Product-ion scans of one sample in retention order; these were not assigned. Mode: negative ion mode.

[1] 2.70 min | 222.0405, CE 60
strong (>30%): 91.0176 160.0394 132.0445 108.0444
medium (5-30%): 131.0365 107.0363 104.0493 79.9558 162.0182 159.0318
weak (<5%): 80.9638 90.0334 134.0242 117.0333

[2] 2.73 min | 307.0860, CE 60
strong (>30%): 80.9638
medium (5-30%): 79.9560 57.0331

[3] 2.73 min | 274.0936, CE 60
strong (>30%): 79.9560 80.9639 58.8990 94.9450 57.0556

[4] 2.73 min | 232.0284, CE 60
strong (>30%): 79.9559 94.0284 66.0335 82.0284 80.9637 85.0281
medium (5-30%): 99.9243 124.0391 87.9239 171.9334 140.9630 199.0110 78.0342 119.0813

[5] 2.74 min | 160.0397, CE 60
strong (>30%): 61.9870
medium (5-30%): 87.1268 66.3675 98.9923 59.0122 68.8623 65.3991 65.4118 65.2703 52.8344

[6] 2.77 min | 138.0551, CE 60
strong (>30%): 76.5454 75.4551 75.3579 80.7659 53.8340 100.6504 130.8136

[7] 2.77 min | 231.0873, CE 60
strong (>30%): 85.0279 79.9560 94.0283 99.9243 140.9630 66.0334
medium (5-30%): 124.0390 103.9189 80.9637 82.0284 130.0858 165.0948 87.0435 59.0124

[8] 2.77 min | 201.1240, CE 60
strong (>30%): 79.9559
medium (5-30%): 92.3393 52.6699 85.2226 67.4424 53.7920

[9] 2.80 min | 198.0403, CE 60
strong (>30%): 82.0284
medium (5-30%): 61.9869 81.0206

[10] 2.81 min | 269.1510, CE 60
strong (>30%): 79.9557 80.9638 237.0265 98.0597 52.9863

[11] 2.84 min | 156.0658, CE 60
strong (>30%): 92.3442 79.0985 66.4126 74.7163 137.3704 53.8725 108.6376 61.9867 56.1038 68.2588 53.1987

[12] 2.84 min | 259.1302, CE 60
strong (>30%): 79.9558 130.0860 201.9449 196.2524 174.0973

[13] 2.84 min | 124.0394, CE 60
strong (>30%): 87.9234 92.3452 92.3404 95.0930
medium (5-30%): 97.2231 55.7274

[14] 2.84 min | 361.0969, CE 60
strong (>30%): 80.9638 79.9559
medium (5-30%): 61.9868 242.7643
weak (<5%): 66.9041 115.1105 147.8597

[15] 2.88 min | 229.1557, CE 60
strong (>30%): 79.9557 92.3422
medium (5-30%): 123.2820 58.9812

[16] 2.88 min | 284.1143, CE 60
strong (>30%): 138.0545 79.9559 94.0283 108.0441
medium (5-30%): 96.9588 106.0287 66.0336 77.9325 80.9106

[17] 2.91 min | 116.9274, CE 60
strong (>30%): 99.9244
medium (5-30%): 116.9272 100.9245

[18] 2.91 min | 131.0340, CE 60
strong (>30%): 87.0437
medium (5-30%): 92.3410 99.2711 125.3188

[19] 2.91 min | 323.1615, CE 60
strong (>30%): 122.0471 123.0554 79.9558
medium (5-30%): 96.9588 149.0708 80.9638 108.0317 108.0440 61.9867 133.0395 174.9681 74.0285 58.9540

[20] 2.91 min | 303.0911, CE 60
strong (>30%): 80.9638
medium (5-30%): 79.9558 103.9567 293.7031 245.9046 95.1293

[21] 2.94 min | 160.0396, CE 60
strong (>30%): 61.9870
medium (5-30%): 92.3445 87.5593 125.9278 60.9776

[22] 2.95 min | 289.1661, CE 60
strong (>30%): 79.9559
medium (5-30%): 80.9638 208.9790 146.0202 73.9601 59.0125 55.9683

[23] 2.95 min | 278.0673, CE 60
strong (>30%): 174.0552 144.0445 160.0393 131.0364 80.9635 79.9560 132.0445
medium (5-30%): 145.0518 186.0551 173.0469 59.0123 61.9870 156.1690 81.0481

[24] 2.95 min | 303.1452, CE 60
strong (>30%): 80.9638 79.9560
medium (5-30%): 274.1562 59.0124 207.0880 54.0696

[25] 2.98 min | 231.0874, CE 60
strong (>30%): 79.9558 94.0649 80.9637 99.9244
medium (5-30%): 57.0335

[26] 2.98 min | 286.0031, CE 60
strong (>30%): 79.9559 162.0549
medium (5-30%): 80.9637 160.0393 175.1394 63.0121 147.0313

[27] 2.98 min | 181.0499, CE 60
strong (>30%): 61.9870 134.0365 87.9238 104.9265
medium (5-30%): 123.9446 135.0437 72.9917 93.0332 103.9186 92.9189 107.0489 172.1098 66.0333 65.9440

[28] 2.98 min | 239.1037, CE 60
strong (>30%): 101.9235 66.0333
medium (5-30%): 61.9869 80.9633 79.9556 82.9457 198.9797 89.9837 69.0851

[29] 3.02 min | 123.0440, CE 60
strong (>30%): 120.8585 52.2720 69.7010 61.9801 62.7669 51.7305 51.5764 50.2836 51.2088

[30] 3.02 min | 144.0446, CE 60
strong (>30%): 144.0443 116.0493
weak (<5%): 117.0525 99.9244 115.9191

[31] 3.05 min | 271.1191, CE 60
strong (>30%): 92.3444 80.9638 230.3242 178.6806 233.8995 120.2342 79.6608 102.0028 62.5706 54.2088

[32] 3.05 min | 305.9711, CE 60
strong (>30%): 160.0394
medium (5-30%): 147.0317 132.0444 215.9749 144.0444 159.0314 118.0287 96.9587 134.0602 162.0555 80.9638 79.9559 119.0489 202.9669

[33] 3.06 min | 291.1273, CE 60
strong (>30%): 80.9638
medium (5-30%): 79.9558
weak (<5%): 61.9870 124.9380 268.3232

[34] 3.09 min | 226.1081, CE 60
strong (>30%): 96.0441 79.9559 80.9638 171.9453 94.9325

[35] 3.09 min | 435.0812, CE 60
strong (>30%): 162.0548 160.0399 147.0313
medium (5-30%): 119.0486 159.0310 79.9559 118.0282 132.0448 346.6898 227.2099 61.9870 161.9258

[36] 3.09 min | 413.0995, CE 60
strong (>30%): 147.0314 162.0550 160.0397 61.9868 118.0288 134.0602
medium (5-30%): 152.9455 79.9559 387.0026

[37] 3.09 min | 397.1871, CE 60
strong (>30%): 61.9869
medium (5-30%): 79.9558 87.0446 80.9638

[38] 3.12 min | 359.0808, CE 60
strong (>30%): 80.9638 79.9560
medium (5-30%): 86.9909 160.8360 256.9254 89.8935 99.9244 59.0125 88.8619 94.8992

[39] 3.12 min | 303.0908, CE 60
strong (>30%): 79.9560 80.9636
medium (5-30%): 160.0389 96.9584 57.0328 152.1152

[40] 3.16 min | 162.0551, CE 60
strong (>30%): 160.0393
medium (5-30%): 132.0445 162.0554 77.0048

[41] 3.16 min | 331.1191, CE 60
strong (>30%): 81.0331 122.0362
medium (5-30%): 80.9637 171.0809 79.9559 160.0523 147.0439 137.0236 218.9328 126.0550 93.0332 290.3571 93.9275

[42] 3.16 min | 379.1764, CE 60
strong (>30%): 92.3405 73.0278 137.5904 92.3453 112.5501 74.7719 87.2324 61.3472 57.0327 51.5196

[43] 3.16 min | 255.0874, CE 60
strong (>30%): 79.9561 57.0332 94.0281 66.0333 80.9639 60.0759

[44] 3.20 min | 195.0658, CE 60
strong (>30%): 81.0332 103.9189
medium (5-30%): 61.9870 123.0437 59.0124

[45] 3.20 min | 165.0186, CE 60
strong (>30%): 61.9869 121.0282
medium (5-30%): 144.8424 123.9302 77.0383

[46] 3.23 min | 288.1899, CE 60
strong (>30%): 79.9558 80.9637 95.0487
medium (5-30%): 59.0126 123.0806 97.0643 71.0488 266.0494 124.8437 151.1976 73.0281 55.9167

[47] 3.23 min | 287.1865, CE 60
strong (>30%): 80.9637 95.0489 71.0490 97.0644 123.0806 287.1866 79.9559
medium (5-30%): 69.0330 127.1106 63.8875 52.9342

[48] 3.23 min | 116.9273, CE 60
strong (>30%): 99.9244
medium (5-30%): 116.9273 100.9245

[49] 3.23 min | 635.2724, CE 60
strong (>30%): 120.0806 237.1041 616.5933 262.1031 144.9587

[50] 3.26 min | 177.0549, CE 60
strong (>30%): 133.0643 56.1914 141.3995 148.4122 118.3046 91.8316 146.3186 97.2658 88.7075 65.6306 61.2225 76.5838 50.8506 69.6550

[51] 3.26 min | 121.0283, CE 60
strong (>30%): 121.0280 51.4710 87.2764 115.0311 71.1772 61.9870 59.8458 52.7652

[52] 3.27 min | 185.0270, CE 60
strong (>30%): 79.9559
medium (5-30%): 121.0647 185.0268
weak (<5%): 119.0489

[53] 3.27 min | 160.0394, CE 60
strong (>30%): 160.0394 131.0365
medium (5-30%): 132.0446 61.9870 104.0491 89.0383 158.0236
weak (<5%): 95.0488 133.0282 142.0279 65.9970 131.8656 114.0335 102.0338

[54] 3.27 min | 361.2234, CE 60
strong (>30%): 61.9870 79.9559 83.0487 57.0331 80.9636
medium (5-30%): 81.0333 61.9897 71.0487 96.9590 253.2709 230.2163 352.7667 55.0173 191.8161

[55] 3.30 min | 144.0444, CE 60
strong (>30%): 144.0443 116.0492
medium (5-30%): 117.0528

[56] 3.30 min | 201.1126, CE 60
strong (>30%): 57.0330
medium (5-30%): 80.1730 73.3091 106.7530 92.3434 96.9865 69.8399

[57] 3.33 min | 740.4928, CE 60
strong (>30%): 61.9869

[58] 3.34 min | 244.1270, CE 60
strong (>30%): 61.9870
medium (5-30%): 79.9561 59.0123 156.9533 57.0331 180.0335

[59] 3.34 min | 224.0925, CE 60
strong (>30%): 94.0284 66.0335 61.9870 104.9265
medium (5-30%): 87.9239 124.0388 79.9558 165.1956 123.9455
weak (<5%): 105.9348 107.0058 86.9211 51.8951

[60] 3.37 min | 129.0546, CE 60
strong (>30%): 78.2670 86.9532 92.4718 72.0689 56.2557

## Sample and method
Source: Rattus norvegicus
MS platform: Thermo Q Exactive Orbitrap
Health: healthy control
Material: feces
Treatment: normal saline (control)
Run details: sample source: normal saline; duration: 2 weeks; chromatography: Reversed phase; ACQUITY UPLC HSS T3 (100 x 2.1mm, 1.8um)
Data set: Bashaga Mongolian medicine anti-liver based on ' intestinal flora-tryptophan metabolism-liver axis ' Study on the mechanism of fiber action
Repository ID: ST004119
